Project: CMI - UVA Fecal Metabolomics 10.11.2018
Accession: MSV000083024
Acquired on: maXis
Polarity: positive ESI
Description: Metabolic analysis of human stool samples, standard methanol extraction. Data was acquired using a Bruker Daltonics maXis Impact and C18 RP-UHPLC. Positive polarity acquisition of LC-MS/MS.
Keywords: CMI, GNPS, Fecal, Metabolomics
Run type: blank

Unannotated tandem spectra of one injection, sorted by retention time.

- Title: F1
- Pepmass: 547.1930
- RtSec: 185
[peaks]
149.9582	0.031
150.9700	0.025
152.0229	0.030
157.0648	0.030
163.0061	0.024
164.9681	0.023
175.0286	0.026
185.9495	0.028
201.9887	0.029
206.0083	0.026
210.9207	0.027
211.0665	0.025
233.0780	0.182
234.0903	0.029
248.9181	0.033
250.9556	0.022
254.9756	0.029
265.0099	0.022
269.9994	0.024
280.9292	0.027
321.9276	0.026
326.0919	0.022
330.9669	0.036
337.1068	1.000
338.1090	0.118
370.0230	0.036
377.9373	0.023
384.9545	0.023
419.2377	0.021
479.4625	0.021
498.4930	0.023
507.4985	0.050
519.0064	0.021
523.2618	0.024
525.9953	0.028
531.0804	0.024
//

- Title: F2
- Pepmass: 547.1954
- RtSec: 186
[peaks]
82.9862	0.023
115.9631	0.054
150.9999	0.038
169.0470	0.031
179.0047	0.036
187.9783	0.020
202.2163	0.029
205.0365	0.027
219.2372	0.035
233.0777	0.112
256.9773	0.022
281.0567	0.031
304.9235	0.024
330.8802	0.024
335.1616	0.022
337.1043	1.000
338.1107	0.231
339.1094	0.045
339.1335	0.027
340.1221	0.026
374.1049	0.028
391.0573	0.022
395.3578	0.042
398.9174	0.026
403.9580	0.029
442.4816	0.031
451.1793	0.029
461.7343	0.027
493.5061	0.028
507.5025	0.024
526.5034	0.045
526.9799	0.026
535.4954	0.035
//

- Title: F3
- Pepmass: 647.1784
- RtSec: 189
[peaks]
149.0579	0.029
333.0641	1.000
334.0674	0.436
335.0608	0.191
336.0641	0.036
337.1058	0.625
338.1066	0.087
//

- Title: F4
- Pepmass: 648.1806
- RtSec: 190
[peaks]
149.0572	0.038
333.0652	1.000
334.0135	0.023
334.0668	0.124
335.0620	0.278
336.0614	0.045
337.1043	0.990
338.1084	0.220
339.1058	0.028
340.1135	0.023
//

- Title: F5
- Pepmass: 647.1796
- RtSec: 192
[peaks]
105.0219	0.042
139.0045	0.050
149.0618	0.206
160.9897	0.032
179.0026	0.035
197.0123	0.047
204.0409	0.066
222.9348	0.087
223.1696	0.051
238.1566	0.046
253.0009	0.053
258.9363	0.042
260.9546	0.038
265.0736	0.034
284.9784	0.038
296.8734	0.074
307.1461	0.045
333.0639	0.221
335.0592	0.034
337.0102	0.054
337.1042	1.000
338.1105	0.275
355.8049	0.037
390.8397	0.055
393.0425	0.042
396.7877	0.049
436.1133	0.039
444.8882	0.045
469.0279	0.050
474.0997	0.054
481.8765	0.038
485.0231	0.042
507.1609	0.050
524.0165	0.038
577.5947	0.049
587.0820	0.039
//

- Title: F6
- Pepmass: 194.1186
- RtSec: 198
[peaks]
80.0483	0.129
82.9433	0.147
84.9603	0.099
113.9481	0.151
116.9962	0.211
125.0677	0.134
135.0419	0.263
137.0558	0.142
141.0579	0.147
148.9835	0.052
149.0064	0.112
149.0963	0.091
150.9972	0.172
168.9725	0.198
170.9743	0.086
172.9398	0.060
172.9753	0.108
175.1114	0.134
183.0186	0.138
194.1203	1.000
//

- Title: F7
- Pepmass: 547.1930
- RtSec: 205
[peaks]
113.9674	0.051
115.9596	0.125
134.9953	0.062
151.0104	0.055
159.0615	0.048
163.0644	0.060
179.0015	0.088
215.0622	0.074
233.0796	0.154
237.9646	0.057
259.9441	0.051
260.9615	0.069
276.9910	0.060
293.1414	0.069
305.0066	0.049
316.9201	0.054
334.1660	0.051
337.1049	1.000
341.0371	0.054
359.0602	0.051
393.9381	0.054
404.9523	0.089
409.0159	0.077
426.0571	0.065
442.4763	0.085
442.9756	0.091
449.0068	0.072
451.4996	0.065
468.0611	0.055
470.9854	0.051
498.4973	0.071
507.4966	0.088
514.1575	0.068
526.5132	0.069
527.0030	0.069
545.0106	0.052
//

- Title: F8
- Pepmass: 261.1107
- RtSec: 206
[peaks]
75.0262	0.035
86.0569	0.032
99.0614	0.036
101.0050	0.040
105.0314	0.043
109.1019	0.049
113.9846	0.054
116.0066	0.058
118.0880	0.034
123.0397	0.046
131.0044	0.124
134.0388	0.038
141.0907	0.040
154.9340	0.067
155.0465	0.044
160.9878	0.034
162.9198	0.047
169.0955	0.044
182.0863	0.052
184.9851	0.043
199.0719	0.036
200.1017	0.111
201.1481	0.044
203.0515	0.036
207.0510	0.040
209.0163	0.047
209.1000	0.050
221.0788	0.038
222.0348	0.036
222.0624	0.048
225.1463	0.048
227.0731	0.043
231.1120	0.059
239.0429	0.047
241.0910	0.050
261.1127	1.000
//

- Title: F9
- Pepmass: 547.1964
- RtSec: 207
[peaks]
133.9638	0.038
133.9921	0.038
152.9651	0.037
160.9952	0.042
172.8853	0.037
189.0530	0.049
197.1189	0.038
204.0286	0.042
215.0221	0.045
226.0094	0.042
229.9232	0.054
233.0798	0.145
238.9785	0.047
240.8786	0.045
255.1308	0.047
260.0107	0.038
266.8961	0.037
268.9260	0.037
337.1053	1.000
337.2054	0.046
338.1084	0.189
339.9437	0.035
346.8950	0.037
355.0605	0.044
365.0062	0.040
391.8824	0.038
395.4725	0.041
403.4772	0.039
431.9868	0.055
434.9044	0.039
435.9130	0.035
442.4934	0.044
442.9763	0.037
454.9747	0.039
485.0247	0.046
527.5018	0.057
//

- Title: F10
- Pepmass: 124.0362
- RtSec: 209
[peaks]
78.0142	0.140
93.0447	0.107
106.0277	0.156
124.0397	1.000
//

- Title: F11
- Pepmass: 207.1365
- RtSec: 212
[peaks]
77.0370	0.047
102.9719	0.114
114.9526	0.154
130.9330	0.142
133.0605	0.157
135.0926	0.075
148.9983	0.138
149.0131	0.217
158.0242	0.106
169.9923	0.173
173.1312	0.232
194.0045	0.173
197.0147	0.063
197.0447	0.102
207.1328	1.000
//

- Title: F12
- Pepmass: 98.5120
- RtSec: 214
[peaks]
79.0181	0.294
87.0020	0.468
94.0276	0.159
96.0108	1.000
//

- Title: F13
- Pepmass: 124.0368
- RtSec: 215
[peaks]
80.9645	0.119
84.9596	0.181
108.0454	0.091
109.0288	0.186
110.9771	0.064
124.0388	1.000
//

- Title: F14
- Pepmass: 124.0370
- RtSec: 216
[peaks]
82.0142	0.142
84.9592	0.163
110.9764	0.078
110.9888	0.085
124.0367	1.000
//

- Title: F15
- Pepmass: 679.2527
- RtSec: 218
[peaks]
97.0639	0.063
102.9483	0.070
112.9922	0.099
149.0699	0.113
160.9907	0.070
163.0746	0.080
202.9352	0.089
213.0246	0.067
276.0349	0.067
282.0389	0.077
282.9799	0.082
284.9506	0.082
312.9977	0.099
335.2112	0.077
337.1044	0.593
338.1150	0.065
342.7956	0.070
342.9330	0.094
365.1394	1.000
366.1411	0.499
366.2005	0.065
383.2635	0.072
398.2396	0.082
418.8588	0.077
432.9062	0.065
433.8421	0.067
451.1086	0.096
457.1908	0.077
481.8307	0.075
511.9374	0.084
563.1483	0.072
567.5419	0.089
569.1157	0.067
605.0547	0.063
615.0268	0.067
623.8516	0.082
//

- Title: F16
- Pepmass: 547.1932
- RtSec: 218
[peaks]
99.9861	0.046
115.9607	0.052
127.0138	0.064
130.9833	0.051
165.8891	0.047
167.0161	0.079
168.1786	0.097
173.0042	0.082
186.9362	0.102
227.1258	0.065
233.0747	0.098
235.9067	0.075
237.1129	0.067
257.1037	0.056
288.0824	0.061
328.9008	0.059
328.9286	0.064
337.1067	1.000
338.1082	0.426
338.6723	0.047
339.1179	0.095
359.2415	0.052
373.1103	0.085
377.1165	0.059
381.0530	0.046
388.9961	0.072
393.7442	0.067
431.0858	0.065
437.1936	0.065
451.4965	0.072
496.0506	0.057
499.5083	0.054
507.4962	0.083
509.1581	0.079
516.4956	0.083
526.5629	0.083
//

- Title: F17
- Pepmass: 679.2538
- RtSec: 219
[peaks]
111.0067	0.084
163.0743	0.069
164.0777	0.104
179.0074	0.087
215.0099	0.079
221.1683	0.089
225.1593	0.092
245.0378	0.109
256.0975	0.089
276.9899	0.094
335.0233	0.082
337.0601	0.059
337.1095	0.426
338.1111	0.250
349.0449	0.057
357.0863	0.094
365.1369	1.000
366.1418	0.369
368.9365	0.059
384.8997	0.082
384.9490	0.057
399.4876	0.084
422.0692	0.089
455.2424	0.111
458.9477	0.059
469.4349	0.079
471.8906	0.089
478.8506	0.062
506.9461	0.059
583.0688	0.059
586.9894	0.069
595.7918	0.062
604.5928	0.102
611.5087	0.089
620.9462	0.069
637.5428	0.106
//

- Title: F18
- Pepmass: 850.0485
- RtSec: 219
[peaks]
114.9888	0.176
201.0756	0.153
215.0249	0.134
215.9705	0.123
223.9377	0.222
225.9275	0.138
227.9300	0.268
228.9124	0.134
244.9246	0.126
246.9198	0.245
247.9334	0.211
249.8953	0.123
250.9043	0.134
316.8435	0.134
322.9353	0.126
337.9337	0.123
351.9669	0.172
358.9199	0.123
365.1405	0.176
370.9567	0.123
396.7491	0.157
418.7642	0.134
433.0413	0.176
463.0491	0.149
477.0301	0.146
525.5546	0.230
559.8873	0.149
563.9678	0.257
579.4209	0.172
643.3820	0.153
651.6218	0.153
653.8730	0.123
675.9806	0.337
715.8514	0.142
807.9884	1.000
809.0009	0.176
//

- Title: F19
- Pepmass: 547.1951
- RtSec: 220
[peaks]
92.9443	0.046
95.0136	0.054
127.8881	0.053
179.8963	0.040
194.9697	0.040
212.9256	0.044
233.0766	0.203
247.0502	0.047
254.0101	0.051
259.9923	0.039
263.8602	0.043
265.0723	0.048
279.1119	0.040
290.9165	0.043
302.9697	0.071
305.9858	0.049
333.9442	0.046
336.0130	0.047
337.1074	1.000
338.1124	0.199
339.2342	0.049
341.9900	0.039
388.8541	0.044
407.0670	0.072
408.0539	0.063
420.0500	0.076
451.9951	0.049
455.0716	0.059
462.5019	0.053
472.9090	0.040
480.9820	0.042
498.9873	0.047
507.5027	0.046
511.0662	0.044
519.9933	0.047
526.5139	0.134
//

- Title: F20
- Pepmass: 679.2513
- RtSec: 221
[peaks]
157.0168	0.076
164.0829	0.087
181.0444	0.085
189.9595	0.070
194.9550	0.068
220.0156	0.076
243.1034	0.081
249.0523	0.074
256.9226	0.055
259.1252	0.066
267.0529	0.078
304.1432	0.076
337.1054	0.636
338.1139	0.125
347.9857	0.061
360.0437	0.055
365.1361	1.000
366.1392	0.464
367.0452	0.066
368.1350	0.100
368.1958	0.083
370.9214	0.059
373.2165	0.061
383.0038	0.057
428.0138	0.091
443.4528	0.068
447.1655	0.057
448.1222	0.085
462.8934	0.068
463.1711	0.087
484.1589	0.055
491.0787	0.081
534.9919	0.083
547.0738	0.104
583.0012	0.074
677.0272	0.057
//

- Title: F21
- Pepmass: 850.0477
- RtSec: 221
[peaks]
155.9818	0.287
165.9456	0.146
210.9243	0.198
213.0871	0.142
225.9270	0.178
228.9064	0.166
233.0773	0.198
236.9654	0.138
242.9945	0.182
245.9330	0.190
248.9195	0.170
254.9703	0.134
258.9679	0.162
268.9208	0.174
340.9294	0.138
346.1816	0.134
356.8689	0.219
358.8577	0.154
411.9499	0.146
451.9471	0.231
470.9487	0.138
538.8977	0.154
548.8761	0.174
552.0735	0.182
563.9630	0.154
578.6865	0.142
611.9327	0.194
642.0634	0.154
643.9199	0.142
655.9731	0.194
675.9877	0.251
684.7899	0.134
718.0789	0.186
799.2489	0.142
808.0034	1.000
809.0085	0.506
//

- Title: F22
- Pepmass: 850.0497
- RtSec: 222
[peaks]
111.9796	0.065
149.9760	0.067
153.9895	0.065
175.9834	0.144
183.9514	0.062
226.8598	0.057
227.9252	0.068
228.9081	0.094
234.9653	0.068
245.9386	0.153
246.9213	0.054
263.9013	0.057
317.9379	0.065
322.8734	0.056
389.0972	0.076
401.0358	0.057
411.9331	0.065
416.8881	0.093
481.1371	0.077
503.9664	0.063
507.2990	0.059
539.2365	0.067
543.9819	0.056
546.4422	0.062
550.4246	0.060
557.3059	0.056
583.9719	0.077
586.7755	0.063
605.9506	0.063
635.9918	0.056
695.8958	0.065
715.9420	0.051
730.9189	0.051
808.0045	1.000
809.0089	0.116
810.0231	0.076
//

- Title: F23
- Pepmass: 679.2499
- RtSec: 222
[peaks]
115.9611	0.069
135.0889	0.063
144.9814	0.057
147.0707	0.073
182.9269	0.088
201.0164	0.057
204.8554	0.063
211.1470	0.084
214.0830	0.079
226.9572	0.071
246.9228	0.059
280.9615	0.061
284.9091	0.063
298.9563	0.067
332.9822	0.057
335.2225	0.073
337.1034	0.550
338.1101	0.316
338.9564	0.057
339.0950	0.069
341.2235	0.075
365.1344	1.000
365.1935	0.059
366.0465	0.069
366.1357	0.241
386.0347	0.065
389.0316	0.065
393.0025	0.063
401.9647	0.079
417.0841	0.061
454.2400	0.080
517.5004	0.073
524.9764	0.082
571.1109	0.065
593.0629	0.082
607.0770	0.063
//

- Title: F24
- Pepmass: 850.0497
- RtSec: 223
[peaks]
131.9552	0.078
166.9545	0.076
175.9861	0.074
176.9373	0.102
178.9979	0.072
184.9418	0.091
225.9315	0.078
227.9196	0.133
229.9241	0.135
231.9397	0.076
236.9607	0.141
245.9346	0.183
246.9261	0.133
249.0460	0.091
250.0080	0.115
252.9038	0.085
339.9405	0.085
360.9174	0.100
385.8798	0.074
409.2291	0.115
431.9444	0.102
505.0844	0.083
511.9708	0.085
523.9497	0.128
524.7332	0.083
543.9405	0.074
574.7421	0.094
605.0439	0.083
620.9460	0.078
646.4304	0.094
675.9686	0.165
684.1061	0.078
684.8528	0.094
689.0175	0.080
808.0007	1.000
809.0104	0.202
//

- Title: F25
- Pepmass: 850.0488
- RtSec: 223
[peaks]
138.1285	0.100
175.9868	0.113
183.9616	0.096
186.9633	0.081
201.0147	0.085
211.8967	0.111
225.8823	0.081
225.9305	0.115
227.9272	0.205
228.9154	0.113
245.9437	0.078
246.9216	0.192
303.9202	0.091
319.9322	0.102
329.2458	0.091
329.9731	0.083
334.7924	0.091
373.0645	0.083
405.3611	0.070
407.0594	0.085
426.8941	0.089
431.1140	0.102
431.9661	0.096
450.9256	0.100
460.9730	0.078
539.0036	0.072
591.1052	0.078
609.8462	0.072
655.5052	0.122
655.9702	0.100
702.8939	0.078
711.3249	0.085
719.4929	0.078
808.0081	1.000
809.0139	0.323
850.0468	0.163
//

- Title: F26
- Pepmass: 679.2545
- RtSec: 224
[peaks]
131.0031	0.074
160.9870	0.077
161.9908	0.091
195.8884	0.072
197.0158	0.077
208.9698	0.063
211.0601	0.088
216.9161	0.074
229.0105	0.121
252.8297	0.067
270.9476	0.065
271.9492	0.067
299.1667	0.074
313.8073	0.119
337.1083	0.616
338.1072	0.144
338.1363	0.070
343.0369	0.072
365.0791	0.070
365.1356	1.000
366.0066	0.079
366.1389	0.281
371.9854	0.107
379.0335	0.063
438.1510	0.074
443.0248	0.063
471.0658	0.072
473.1997	0.072
484.9819	0.067
501.0825	0.074
510.1495	0.079
540.1347	0.081
595.9348	0.112
637.4543	0.065
637.5423	0.109
657.9988	0.072
//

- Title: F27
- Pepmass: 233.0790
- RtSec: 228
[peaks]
75.0188	0.079
100.9410	0.046
105.0255	0.142
125.0967	0.073
164.9893	0.069
175.9205	0.098
179.0006	0.067
179.0215	0.048
181.0625	0.084
192.9960	0.038
197.1319	0.079
213.9819	0.056
214.1044	0.075
215.0260	0.036
233.0812	1.000
//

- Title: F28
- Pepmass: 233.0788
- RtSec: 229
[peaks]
105.0352	0.224
123.0783	0.048
125.9835	0.051
127.0382	0.051
133.1050	0.059
135.1197	0.059
140.0552	0.041
146.0666	0.050
149.0093	0.057
160.9917	0.048
163.0290	0.113
175.0397	0.030
176.9778	0.030
183.0163	0.027
190.9997	0.042
212.8179	0.063
217.0716	0.045
233.0811	1.000
//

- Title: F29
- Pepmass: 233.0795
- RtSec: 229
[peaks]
85.0256	0.064
100.9659	0.060
105.0355	0.216
115.0086	0.073
116.0636	0.041
143.9998	0.066
156.0890	0.109
167.9530	0.073
179.0013	0.064
191.9491	0.075
206.0365	0.043
217.0206	0.094
233.0812	1.000
//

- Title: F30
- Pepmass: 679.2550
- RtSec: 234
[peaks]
97.9696	0.041
160.9902	0.063
167.9364	0.054
173.0047	0.072
196.7636	0.076
233.0785	0.072
238.9726	0.054
249.0339	0.054
258.9192	0.079
279.0345	0.063
290.8897	0.052
299.0021	0.079
328.0667	0.059
337.1086	0.542
338.1102	0.132
364.1609	0.058
365.1341	1.000
366.1408	0.146
367.0215	0.076
373.0039	0.050
378.9337	0.058
438.9446	0.043
442.1207	0.065
448.6522	0.101
452.0165	0.065
455.4698	0.063
460.9579	0.059
491.2614	0.068
519.9670	0.043
545.4993	0.045
554.5502	0.061
563.0156	0.074
566.8345	0.072
577.6140	0.099
591.0413	0.054
644.1962	0.059
//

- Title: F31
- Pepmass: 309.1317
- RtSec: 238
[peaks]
99.0422	0.162
100.9882	0.189
112.9207	0.093
113.0575	0.093
118.0735	0.112
125.0397	0.189
127.1100	0.085
128.9640	0.135
128.9884	0.120
137.0925	0.108
149.0269	0.158
156.9980	0.205
160.9566	0.147
164.0807	0.104
166.9761	0.070
174.8802	0.066
228.0409	0.112
228.0776	0.104
237.0559	0.070
237.9536	0.131
251.1017	0.127
254.0736	0.166
254.9342	0.131
255.9934	0.124
274.0180	0.174
274.0977	0.089
279.0410	0.120
281.0551	0.232
283.0259	0.108
291.2043	0.224
309.1346	1.000
//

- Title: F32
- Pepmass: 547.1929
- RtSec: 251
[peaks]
133.9677	0.055
134.9969	0.061
148.9958	0.055
161.9946	0.061
200.0418	0.068
206.9704	0.049
210.9597	0.060
229.9244	0.051
233.0844	0.131
235.9786	0.061
251.1707	0.061
258.0100	0.056
260.9596	0.061
260.9882	0.085
284.9877	0.067
329.9518	0.061
336.0305	0.082
337.1056	1.000
338.1087	0.256
370.0275	0.094
404.0145	0.063
404.2105	0.051
433.0619	0.084
437.0901	0.053
441.1095	0.053
453.9080	0.053
462.9211	0.073
471.9893	0.060
492.0435	0.070
496.4572	0.063
498.4827	0.102
503.4412	0.056
507.4966	0.056
526.5032	0.061
527.9984	0.065
530.2889	0.082
//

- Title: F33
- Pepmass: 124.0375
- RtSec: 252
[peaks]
76.0403	0.125
79.0545	0.185
80.0486	0.063
81.0427	0.128
84.9575	0.185
88.0230	0.114
109.9434	0.094
124.0400	1.000
//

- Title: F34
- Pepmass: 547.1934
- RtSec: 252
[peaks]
105.0320	0.055
115.9623	0.093
131.0011	0.061
134.9973	0.045
146.9096	0.044
148.0820	0.060
163.0767	0.073
209.0307	0.052
228.9095	0.047
233.0350	0.047
233.0818	0.131
234.0898	0.075
244.9897	0.051
249.0739	0.056
250.9204	0.068
261.1069	0.047
273.0664	0.048
291.9935	0.047
302.9218	0.071
333.2062	0.064
337.1049	1.000
337.2422	0.051
338.1141	0.196
366.9720	0.048
368.9716	0.045
398.0613	0.052
410.9505	0.045
410.9802	0.064
438.9783	0.045
453.9601	0.057
477.2867	0.053
495.9124	0.056
507.4958	0.141
526.5078	0.144
527.4936	0.053
528.4879	0.056
//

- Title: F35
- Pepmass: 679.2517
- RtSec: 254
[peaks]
99.9838	0.043
163.0753	0.055
170.9032	0.055
197.9868	0.047
215.0535	0.110
224.8659	0.067
228.0100	0.047
236.8754	0.050
247.0228	0.057
278.9242	0.047
283.1224	0.060
284.9601	0.047
285.1398	0.057
287.0584	0.067
288.9512	0.055
292.1571	0.045
314.9117	0.050
320.8885	0.052
323.0090	0.043
337.0673	0.055
337.1064	0.348
338.9583	0.070
356.9299	0.063
365.1407	1.000
366.1418	0.278
367.1505	0.073
390.0650	0.053
410.9609	0.058
440.9207	0.062
456.9415	0.057
490.4404	0.063
515.0129	0.043
523.5245	0.053
545.8454	0.057
558.4852	0.050
585.9863	0.045
//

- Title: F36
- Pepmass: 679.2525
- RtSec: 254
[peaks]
99.9842	0.100
113.9173	0.071
171.1705	0.071
176.9749	0.068
209.1204	0.083
210.9610	0.076
222.8752	0.095
229.0768	0.061
233.0814	0.110
249.0484	0.068
276.9685	0.081
277.0133	0.071
283.1348	0.095
308.0245	0.081
327.0615	0.061
337.1087	1.000
339.0363	0.066
360.0397	0.102
365.1385	0.990
365.1834	0.054
365.3018	0.098
366.1471	0.224
367.1389	0.063
369.9314	0.088
409.1577	0.063
430.7997	0.059
441.0454	0.068
481.0363	0.073
500.8784	0.059
504.2576	0.088
506.0284	0.066
569.0039	0.071
585.0460	0.085
617.8616	0.078
638.0539	0.061
663.0522	0.090
//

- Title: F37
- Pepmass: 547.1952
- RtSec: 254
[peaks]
80.9452	0.060
131.9773	0.074
133.9696	0.094
135.9677	0.062
160.9904	0.103
167.0229	0.091
180.0065	0.106
196.9737	0.096
198.1827	0.062
225.0956	0.084
231.1219	0.089
243.1187	0.055
247.9324	0.098
248.9061	0.082
261.1267	0.067
290.0567	0.101
294.9906	0.072
297.0858	0.077
300.9420	0.103
335.0654	0.079
337.0556	0.055
337.1092	1.000
338.1103	0.271
338.9659	0.065
339.1114	0.067
347.1330	0.062
401.9612	0.070
402.9817	0.060
409.0504	0.060
419.8418	0.058
435.0751	0.084
437.0875	0.074
455.4265	0.072
486.3290	0.089
488.9879	0.060
500.4928	0.089
//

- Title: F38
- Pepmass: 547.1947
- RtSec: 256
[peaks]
95.0148	0.137
97.0588	0.074
127.0063	0.116
130.9988	0.121
148.8986	0.113
154.9447	0.132
169.0860	0.089
176.9384	0.089
213.1413	0.158
220.9118	0.084
233.0811	0.332
233.8902	0.097
253.0325	0.095
254.9497	0.084
256.9433	0.100
336.9001	0.171
337.0688	0.076
337.1058	1.000
337.9332	0.121
338.1084	0.263
362.4339	0.082
375.1805	0.111
377.1145	0.074
381.9974	0.108
384.9276	0.079
389.9989	0.126
397.0186	0.084
402.9948	0.076
404.9920	0.105
407.0786	0.145
413.9330	0.074
416.1000	0.076
417.9002	0.079
440.0696	0.084
507.4983	0.087
537.0121	0.111
//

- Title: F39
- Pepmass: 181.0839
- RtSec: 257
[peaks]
76.9257	0.162
94.0725	0.171
96.9759	0.136
97.9680	0.224
105.0234	0.140
123.0430	0.346
123.0819	0.522
128.9376	0.132
137.1353	0.096
141.9575	0.132
150.0683	0.268
152.0709	0.118
156.1370	0.149
159.9710	0.250
163.1177	0.206
164.9796	0.140
169.0385	0.114
181.0874	1.000
//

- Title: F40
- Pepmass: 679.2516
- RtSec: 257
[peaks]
154.9745	0.061
170.0518	0.072
179.0396	0.063
199.8905	0.046
199.9305	0.049
257.2170	0.085
295.1767	0.066
328.9713	0.059
337.0720	0.055
337.1097	0.416
338.1051	0.120
338.2083	0.057
339.1256	0.080
342.1634	0.065
352.9565	0.063
354.9369	0.070
363.1670	0.059
365.1387	1.000
366.1432	0.076
381.0704	0.053
384.9172	0.057
389.0483	0.047
397.0336	0.051
407.0889	0.053
408.9823	0.053
430.9705	0.047
431.2379	0.061
475.9039	0.051
483.1233	0.047
512.7930	0.065
530.8329	0.047
547.0189	0.063
558.7076	0.061
558.8638	0.061
582.5056	0.057
622.0300	0.049
//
